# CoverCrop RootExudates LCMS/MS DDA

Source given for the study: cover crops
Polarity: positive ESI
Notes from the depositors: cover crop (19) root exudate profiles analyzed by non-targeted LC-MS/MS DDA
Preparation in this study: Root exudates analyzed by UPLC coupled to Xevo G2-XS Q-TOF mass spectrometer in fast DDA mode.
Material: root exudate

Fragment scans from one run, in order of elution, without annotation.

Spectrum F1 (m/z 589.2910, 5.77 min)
m/z	INTENSITY
133.0873	59
207.0686	34
304.2303	48
311.1522	28
315.1350	48
377.2074	57
377.2842	30
465.3177	27
496.1129	36
497.2027	46
531.1966	33
546.2479	29
560.2999	32
560.8325	100

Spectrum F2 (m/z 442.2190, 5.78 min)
m/z	INTENSITY
84.0816	77
145.0903	43
149.0336	29
151.0775	29
166.1326	40
184.0766	42
187.0786	32
191.1290	47
229.0931	48
237.0745	61
239.0247	29
244.1073	30
289.1830	32
336.2243	41
344.2162	37
396.2977	35
401.2204	100
408.1712	38

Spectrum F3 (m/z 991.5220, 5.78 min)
m/z	INTENSITY
207.1387	9
207.1749	16
225.1847	21
225.1948	7
229.1609	7
235.1723	14
247.1698	72
248.1724	5
265.1790	100
266.1839	14
283.1902	62
284.1948	7
423.1984	11
441.2102	29
442.2153	5
459.2250	16
471.3434	5
845.4518	12

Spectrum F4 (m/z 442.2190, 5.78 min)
m/z	INTENSITY
105.0759	49
117.0708	49
125.0988	100
138.0637	63
139.0868	75
149.1069	79
181.0486	57
186.1330	71
211.1109	56
242.1013	76
243.1367	53
246.1719	47
337.2233	66
341.7863	51
351.1827	75
361.2193	66
383.1370	66
398.2558	60

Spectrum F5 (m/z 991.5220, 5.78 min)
m/z	INTENSITY
207.1382	6
207.1741	15
225.1852	17
235.1700	10
247.1706	59
248.1738	9
265.1802	100
266.1836	13
283.1910	60
284.1942	8
405.1891	4
423.1988	13
441.2125	22
442.2180	4
459.2235	10
471.3429	5
845.4687	6
846.4669	4

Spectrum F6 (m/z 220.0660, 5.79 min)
m/z	INTENSITY
81.0711	3
83.0866	3
93.0704	3
94.0666	2
103.0608	2
115.0560	4
118.0777	5
119.0220	3
120.0067	100
120.0147	36
121.0134	5
121.0398	3
138.0177	10
178.0585	2
178.0682	3
178.0842	2
179.0878	3
204.0847	2

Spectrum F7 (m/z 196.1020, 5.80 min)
m/z	INTENSITY
55.0479	5
72.9382	10
79.0518	5
82.0270	22
85.0238	5
92.9686	7
114.0548	100
114.0615	37
120.0095	5
136.0804	5
137.1318	5
155.0838	9
167.0248	5
167.0905	5
180.0797	6
181.0712	6
181.0860	8
182.0924	5

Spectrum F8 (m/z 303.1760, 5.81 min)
m/z	INTENSITY
121.0305	2
121.0397	8
139.0507	17
149.0244	8
177.1366	2
203.1193	2
221.1290	100
222.1322	9

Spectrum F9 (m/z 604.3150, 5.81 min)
m/z	INTENSITY
603.8229	5
604.3334	100
604.4103	1

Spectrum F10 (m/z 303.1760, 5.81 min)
m/z	INTENSITY
121.0398	10
139.0509	24
149.0244	8
177.1386	2
203.1178	1
221.1286	100
222.1329	10

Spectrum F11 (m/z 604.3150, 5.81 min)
m/z	INTENSITY
603.8300	1
604.3329	100
604.4030	1

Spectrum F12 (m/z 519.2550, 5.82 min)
m/z	INTENSITY
85.0687	37
114.0946	52
177.1197	54
196.1711	43
204.9818	32
210.0976	47
340.1537	40
345.1435	43
399.1970	37
420.1328	32
438.1331	34
453.5370	47
466.2409	32
481.0870	100
489.2447	61
500.2269	61
502.2581	34
510.2716	40

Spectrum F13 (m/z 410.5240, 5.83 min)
m/z	INTENSITY
100.1210	63
107.0863	37
112.1137	81
133.0753	36
156.1230	63
156.1466	72
245.0507	44
290.1869	43
294.6798	100
313.0650	48
338.2620	61
352.1979	35
371.1383	37
383.2960	37
392.3271	80
393.1705	58
394.2076	42
403.2310	37

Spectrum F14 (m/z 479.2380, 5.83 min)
m/z	INTENSITY
125.0627	3
125.0922	1
149.0244	4
149.0315	2
189.0538	3
190.0578	2
207.0653	22
215.0465	4
215.0565	3
265.1091	100
266.1121	12
304.1003	2
305.1006	5
333.2000	4
364.1421	2
375.1071	14
387.1521	2
435.2065	4

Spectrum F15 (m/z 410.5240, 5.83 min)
m/z	INTENSITY
100.1166	54
110.0321	40
138.9047	52
167.0446	79
208.1466	48
210.1620	59
240.2037	100
265.9975	44
281.1746	41
288.0399	42
292.2009	43
308.2682	46
313.0656	87
313.0844	47
319.2464	47
370.1342	51
375.2224	42
393.1972	46

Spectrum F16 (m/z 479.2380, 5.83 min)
m/z	INTENSITY
105.0711	1
147.1042	1
149.0239	2
149.0379	1
181.0858	1
207.0662	23
208.0702	1
215.0555	11
265.1082	100
266.1109	19
331.0827	2
375.1086	5
376.1118	3
408.1684	1
434.2000	2
435.2464	1
461.1541	2
479.2344	9

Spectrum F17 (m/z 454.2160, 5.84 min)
m/z	INTENSITY
125.1004	5
171.1062	7
183.1342	6
192.0974	6
207.0722	6
210.1119	100
211.0967	14
211.1103	29
211.1264	9
224.1251	8
227.1843	9
245.1460	5
266.1376	78
267.1183	11
267.1326	6
297.1412	5
308.1547	5
339.2632	7

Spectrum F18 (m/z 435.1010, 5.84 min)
m/z	INTENSITY
107.0860	1
112.1137	1
149.0232	14
150.0304	1
171.0062	13
185.0630	1
207.0658	28
208.0660	2
208.0817	1
229.0485	100
230.0518	12
230.0735	1
237.1891	1
244.1820	1
261.1639	1
275.0767	2
394.0917	1
419.1956	1

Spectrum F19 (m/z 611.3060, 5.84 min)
m/z	INTENSITY
108.0686	53
131.1179	47
241.1526	59
327.1234	48
352.1169	100
396.3481	47
412.7495	51
436.0467	53
449.7307	43
512.1956	62
515.9877	43
532.3705	65
538.4373	44
553.8154	44
571.7598	46
582.3292	58
589.8072	57
594.3024	87

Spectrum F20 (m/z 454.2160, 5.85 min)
m/z	INTENSITY
114.0912	7
125.0975	6
136.0575	12
141.0963	5
153.0950	5
165.1109	5
171.1009	8
189.1672	5
191.0771	6
210.1102	100
211.1193	9
245.1448	6
266.1400	44
267.1170	5
279.2871	5
373.1995	9
437.2394	6
438.1581	8

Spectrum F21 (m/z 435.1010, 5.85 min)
m/z	INTENSITY
102.0791	3
149.0242	24
150.0308	2
171.0026	10
171.0155	5
207.0651	25
208.0723	6
210.1942	3
229.0473	100
230.0454	3
230.0561	10
265.1142	1
265.2266	1
317.1005	2
348.1955	1
354.2933	2
379.1921	1
399.2288	2

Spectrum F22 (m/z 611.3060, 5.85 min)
m/z	INTENSITY
207.0656	54
224.0580	42
228.1732	71
265.1020	78
313.2816	42
341.2509	37
359.1294	54
365.6876	38
399.0580	60
461.0523	51
478.1337	53
489.8739	49
518.7216	40
531.1335	56
569.2741	50
573.2185	100
580.0197	42
603.9451	42

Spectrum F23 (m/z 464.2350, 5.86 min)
m/z	INTENSITY
83.0891	47
111.0864	42
112.1137	33
139.1480	42
148.1030	49
149.0251	50
154.1199	42
162.0631	41
208.0784	43
282.2467	100
313.0814	60
336.2187	31
350.1357	41
397.3350	49
401.9438	32
436.0999	42
446.2234	57
446.2358	53

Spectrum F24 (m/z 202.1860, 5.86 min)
m/z	INTENSITY
57.0745	26
77.0363	25
90.0366	27
91.0560	100
95.0878	27
98.9911	38
103.0576	48
105.0675	25
109.0062	60
117.0758	26
133.1006	32
133.9963	29
134.0984	36
137.0919	30
142.0827	40
149.0290	31
158.0863	26
173.0773	47

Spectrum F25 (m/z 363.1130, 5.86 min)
m/z	INTENSITY
81.0725	97
91.0511	60
101.0628	66
139.0788	51
150.0949	54
167.1036	54
168.0869	99
190.1221	66
210.0819	63
220.1177	53
230.1187	60
247.0677	62
263.1013	66
281.1995	100
319.2822	60
345.1673	54
346.1321	65
360.2562	50

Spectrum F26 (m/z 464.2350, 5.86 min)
m/z	INTENSITY
112.1186	62
124.9991	44
189.1294	44
210.0404	61
222.1074	56
263.1214	59
265.1503	53
282.1122	52
282.2423	59
294.1811	58
311.2445	98
315.1829	73
323.1552	44
332.1338	44
337.1060	56
365.2012	100
383.1387	58
456.3332	47

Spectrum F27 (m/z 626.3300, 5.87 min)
m/z	INTENSITY
283.0715	100

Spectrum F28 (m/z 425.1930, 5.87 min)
m/z	INTENSITY
127.0895	24
139.0754	22
150.0905	20
159.1273	23
204.9863	46
209.0760	22
209.0839	51
209.1609	22
211.0903	21
254.2212	35
255.0764	19
263.1388	28
267.0533	21
326.1812	23
343.1205	31
343.2011	43
378.1775	34
425.1936	100

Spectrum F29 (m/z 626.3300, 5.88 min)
m/z	INTENSITY
489.8767	100

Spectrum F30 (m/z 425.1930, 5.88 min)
m/z	INTENSITY
97.0347	45
98.9768	48
119.0874	51
171.0083	92
210.1463	84
211.0724	92
228.9462	51
237.0092	62
244.1193	45
251.0626	55
262.1461	63
265.2206	42
270.1924	70
344.2167	100
389.1955	60
390.0560	49
390.2199	75
407.2805	58

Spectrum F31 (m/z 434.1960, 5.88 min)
m/z	INTENSITY
135.0774	44
145.1037	47
149.0244	61
155.0382	75
168.0795	59
207.0643	66
213.1328	51
221.0935	50
229.0426	48
256.0686	57
268.2204	46
302.1601	68
308.2306	45
329.2025	72
351.0910	42
375.1825	100
409.3179	42
417.2678	47

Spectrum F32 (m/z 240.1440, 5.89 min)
m/z	INTENSITY
171.1067	5
184.1104	6
196.1127	14
197.1192	12
210.1287	100
211.1327	18
212.1398	6
224.1484	15
225.1443	9
225.1550	19

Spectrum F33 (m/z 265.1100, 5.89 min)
m/z	INTENSITY
67.0553	3
77.0393	4
83.0858	3
84.9579	3
121.0302	17
148.0737	4
149.0230	100
149.0297	39
150.0228	8
183.0684	3
189.0516	4
207.0630	15
208.0676	4
210.1294	3
210.1364	4
222.1090	5
237.1305	3
250.1640	5

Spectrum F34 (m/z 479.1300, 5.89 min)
m/z	INTENSITY
133.0849	2
149.0262	3
149.0338	2
188.1291	2
189.0615	4
190.0687	2
207.0603	8
207.0714	12
215.0563	5
229.0511	3
265.1086	100
266.1118	8
375.1104	9
392.1721	2
421.1092	4
436.2027	2
461.1447	4
462.1533	4

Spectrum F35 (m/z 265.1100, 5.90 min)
m/z	INTENSITY
95.0875	6
107.0850	10
111.0836	11
117.0790	17
121.0283	34
148.1197	10
149.0186	31
149.0257	100
150.0345	7
151.9236	7
175.1277	8
184.0278	8
189.0549	16
196.0836	9
207.0663	19
207.0783	7
248.1109	6
250.1563	10

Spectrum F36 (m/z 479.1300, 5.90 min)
m/z	INTENSITY
133.0901	1
149.0196	1
149.0303	3
205.0606	2
207.0669	31
215.0550	7
229.0463	2
265.1068	100
266.1093	11
266.1324	2
301.2759	1
375.1069	11
414.7581	1
421.1128	6
422.1238	2
435.2025	4
436.2104	2
443.2782	2

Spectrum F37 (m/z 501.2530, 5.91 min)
m/z	INTENSITY
96.0483	61
154.1228	72
172.1173	75
225.0770	60
227.1316	54
233.0500	79
234.1144	67
237.0978	93
269.1475	58
276.7214	67
373.3174	56
403.4443	65
423.0945	58
425.1006	56
442.1734	75
461.0935	100
461.1241	72
466.2702	76

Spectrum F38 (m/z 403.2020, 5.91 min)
m/z	INTENSITY
149.0193	37
149.0283	69
171.0104	47
191.1546	16
207.0565	14
207.0658	78
208.0677	14
229.0477	100
230.0600	15
230.1094	17
237.0718	15
273.1648	19
321.1315	30
322.1203	12
329.1328	14
331.2114	82
332.2105	13
345.1870	30

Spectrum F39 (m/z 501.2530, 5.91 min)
m/z	INTENSITY
89.0649	69
99.0517	44
114.0848	53
133.0920	80
144.0726	40
179.1307	44
219.0767	43
287.1176	56
321.2261	43
354.0921	53
365.3746	43
383.7854	74
390.2241	44
412.2969	47
425.0801	84
425.0990	55
472.1836	41
483.2257	100

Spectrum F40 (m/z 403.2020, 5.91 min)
m/z	INTENSITY
128.1116	9
149.0164	11
149.0250	61
171.0080	51
185.0562	10
207.0660	56
225.1135	15
229.0466	100
229.1093	12
230.0594	14
262.1307	12
277.1337	16
313.1990	16
331.2032	35
331.2189	20
345.1847	21
386.2796	9
403.1998	18

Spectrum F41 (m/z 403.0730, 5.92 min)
m/z	INTENSITY
112.1144	8
149.0155	16
149.0215	52
149.0326	17
171.0094	24
193.0595	9
207.0658	65
208.0653	11
229.0484	100
229.1042	10
246.1498	6
258.1331	9
287.1528	13
316.0132	10
331.2090	66
331.2371	7
333.2300	7
363.1454	18

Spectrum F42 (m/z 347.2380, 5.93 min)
m/z	INTENSITY
110.0671	5
128.0934	2
137.1147	2
149.0254	3
165.1015	35
165.1094	35
182.1272	3
183.1059	8
183.1137	17
183.1236	6
207.1026	5
243.0997	3
247.1823	24
261.1234	3
265.1911	100
266.1960	19
330.2128	4
330.2324	3

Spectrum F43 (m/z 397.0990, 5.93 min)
m/z	INTENSITY
126.0603	14
129.0534	51
137.0991	17
140.0706	14
149.0289	51
170.1638	19
207.0729	16
214.1079	20
249.1393	14
270.1602	14
276.0913	16
277.0683	100
277.0840	45
278.0795	24
282.2100	21
282.2450	16
356.1825	17
366.1301	16

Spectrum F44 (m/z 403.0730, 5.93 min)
m/z	INTENSITY
149.0256	45
171.0053	17
207.0659	70
207.0738	33
215.0296	9
215.1321	9
229.0460	100
229.1040	11
230.0529	23
264.1667	9
285.2089	23
287.1406	15
287.1567	22
288.1610	13
313.2047	9
331.2103	92
332.2141	37
363.1388	14

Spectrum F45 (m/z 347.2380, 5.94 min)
m/z	INTENSITY
137.1079	3
165.1023	45
166.1081	2
166.1161	4
183.1098	11
183.1185	13
184.1128	2
185.0571	1
212.1498	1
218.1593	1
247.1799	6
247.1908	2
265.1920	100
266.1699	3
266.1956	7
275.1373	2
289.1459	2
297.0934	2

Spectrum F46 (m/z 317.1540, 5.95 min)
m/z	INTENSITY
92.0605	7
95.0882	11
109.0661	14
121.0698	7
135.0807	12
143.0894	8
165.0498	9
194.0471	8
208.0811	7
213.1380	8
218.0074	9
235.1067	100
236.1046	16
236.1720	18
240.1471	8
277.1817	17
287.0977	8
300.2021	10

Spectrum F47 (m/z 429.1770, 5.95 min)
m/z	INTENSITY
102.0551	19
102.0616	4
107.0539	3
135.0820	25
147.0818	2
152.0592	3
161.0952	6
173.0978	33
218.1161	2
234.1123	100
235.1164	10
261.1335	5
267.0615	2
401.1949	2
401.2126	6
402.2194	4
411.1853	3
411.2061	2

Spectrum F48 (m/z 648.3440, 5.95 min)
m/z	INTENSITY
647.8488	1
648.2807	1
648.3596	100
648.4438	1

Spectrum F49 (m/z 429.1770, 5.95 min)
m/z	INTENSITY
102.0547	15
102.0619	4
117.0718	3
135.0812	21
136.0837	2
145.1037	5
147.0806	4
149.0199	2
161.0942	2
161.1020	6
173.0967	22
174.0986	2
234.1132	100
235.1163	11
236.1300	2
267.0657	3
401.2000	7
411.1909	2

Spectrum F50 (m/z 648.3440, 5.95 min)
m/z	INTENSITY
113.1148	77
583.2121	100

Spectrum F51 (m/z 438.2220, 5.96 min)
m/z	INTENSITY
89.0596	29
112.1113	100
133.0884	45
144.0770	56
224.0615	29
231.1058	43
233.0777	32
255.0898	41
268.1279	32
277.0859	63
307.0861	26
310.2127	26
317.3005	29
351.1844	33
357.0998	32
408.2072	31
420.1873	32
423.2297	58

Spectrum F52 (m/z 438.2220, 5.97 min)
m/z	INTENSITY
89.0605	20
112.1192	16
133.0908	9
157.0497	11
177.1230	20
211.1539	16
225.1474	18
251.1325	13
265.0214	13
265.2041	15
339.1167	12
363.1401	13
378.2751	10
393.2167	10
399.1670	26
399.1857	11
420.2622	12
438.2240	100

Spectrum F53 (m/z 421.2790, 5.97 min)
m/z	INTENSITY
107.0907	12
112.1155	12
149.0215	63
149.0380	14
161.1161	15
198.0929	10
207.0682	100
219.1602	11
239.0875	17
283.1822	17
285.1770	11
297.1775	23
339.2337	10
340.1808	13
364.1703	10
380.1491	15
403.2873	18
421.2771	15

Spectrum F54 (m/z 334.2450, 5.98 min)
m/z	INTENSITY
58.0632	1
91.0546	89
92.0527	3
92.0626	2
95.0842	1
119.0853	7
119.0924	8
130.0797	1
145.1025	1
168.0842	1
171.1090	1
186.1436	1
217.1181	1
242.2122	100
243.1697	2
243.2147	5
274.1895	2
275.1641	1

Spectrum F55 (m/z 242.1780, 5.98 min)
m/z	INTENSITY
91.0541	58
100.0727	42
100.1123	44
107.0845	46
115.0557	45
129.0723	100
154.0775	81
155.0547	43
161.1037	61
169.1039	56
171.1124	67
182.0955	56
187.1338	50
198.1295	41
200.1365	40
213.1507	50
226.1593	95
227.1384	54

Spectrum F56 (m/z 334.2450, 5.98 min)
m/z	INTENSITY
58.0648	4
91.0543	82
92.0576	2
92.0640	2
117.0743	2
119.0856	10
119.0909	5
121.1053	2
127.1118	2
190.0591	3
214.1731	2
242.2111	100
242.2324	3
243.1762	2
243.2136	10
252.1264	2
253.1111	3
293.1729	2

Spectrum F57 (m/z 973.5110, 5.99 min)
m/z	INTENSITY
207.1754	100
207.1869	21
208.1782	15
221.1893	8
249.1781	8
281.1766	9
323.1082	8
453.3369	17
471.3446	20
472.3530	13
489.3444	35
489.3618	26
489.3875	23
599.4019	8
666.3803	9
828.4592	12
958.8723	24
973.5153	11

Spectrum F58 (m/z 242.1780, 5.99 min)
m/z	INTENSITY
97.1087	35
105.0394	29
115.0515	21
117.0729	20
129.0726	30
147.0459	46
162.1285	36
171.1122	42
182.1001	30
185.1189	20
199.1343	61
200.1413	19
209.1204	30
212.1465	28
213.1531	100
227.1628	26
227.1838	19
228.0840	19

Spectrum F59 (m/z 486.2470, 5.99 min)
m/z	INTENSITY
148.1261	92
297.8953	100

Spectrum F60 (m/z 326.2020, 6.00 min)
m/z	INTENSITY
67.0536	6
79.0562	9
98.1008	6
100.1135	9
107.0483	6
124.1099	29
124.1160	47
124.1228	17
125.0966	20
125.1140	7
152.1071	100
152.1138	34
156.1443	8
167.0665	6
224.0702	9
239.0971	13
285.1038	10
308.1761	6
